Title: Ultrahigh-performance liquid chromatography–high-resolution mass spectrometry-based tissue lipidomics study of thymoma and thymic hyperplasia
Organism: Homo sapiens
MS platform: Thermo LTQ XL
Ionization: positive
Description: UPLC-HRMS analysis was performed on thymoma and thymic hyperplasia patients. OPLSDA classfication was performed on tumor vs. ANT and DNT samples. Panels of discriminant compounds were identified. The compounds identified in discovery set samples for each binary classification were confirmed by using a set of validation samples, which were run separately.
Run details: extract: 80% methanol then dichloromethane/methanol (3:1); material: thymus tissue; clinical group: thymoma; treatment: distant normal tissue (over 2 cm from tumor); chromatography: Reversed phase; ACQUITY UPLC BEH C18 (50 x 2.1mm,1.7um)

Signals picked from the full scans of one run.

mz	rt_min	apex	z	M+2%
966.221	17.69	5.1e3	-	-
406.317	17.69	4.2e3	-	-
645.093	17.69	3.5e3	-	-
618.383	17.69	3.4e3	-	-
241.558	17.69	3.2e3	-	-
199.975	17.71	8.9e3	-	-
118.122	17.71	3.7e3	-	-
256.176	17.71	3.4e3	-	-
864.835	17.71	3.2e3	-	-
310.310	17.71	3.0e3	-	-
782.724	17.71	2.8e3	-	-
920.863	17.72	1.8e4	1	-
117.102	17.72	4.5e3	-	-
384.393	17.72	4.5e3	-	-
834.753	17.72	2.9e3	-	-
384.337	17.74	2.9e4	-	-
946.877	17.74	1.2e4	1	-
384.384	17.74	5.0e3	-	-
279.094	17.76	3.5e3	-	-
102.132	17.76	3.0e3	-	-
936.886	17.77	5.9e3	-	-
430.424	17.77	2.9e3	-	-
199.978	17.79	3.4e3	-	-
385.374	17.79	3.3e3	-	-
940.838	17.80	4.1e3	-	-
362.151	17.80	3.1e3	-	-
450.297	17.80	3.1e3	-	-
934.879	17.82	3.3e4	1	-
960.895	17.82	3.1e4	1	26
908.862	17.82	2.6e4	1	18
338.329	17.82	1.3e4	-	-
986.909	17.82	9.2e3	-	-
142.086	17.82	2.9e3	-	-
338.335	17.84	7.1e3	-	-
966.216	17.84	4.4e3	-	-
645.092	17.85	4.0e3	3	-
618.381	17.87	3.4e3	-	-
174.055	17.87	3.2e3	-	-
338.317	17.89	3.8e3	-	-
296.260	17.89	3.1e3	-	-
384.388	17.90	5.7e3	-	-
924.885	17.92	4.2e3	-	-
416.393	17.92	3.2e3	-	-
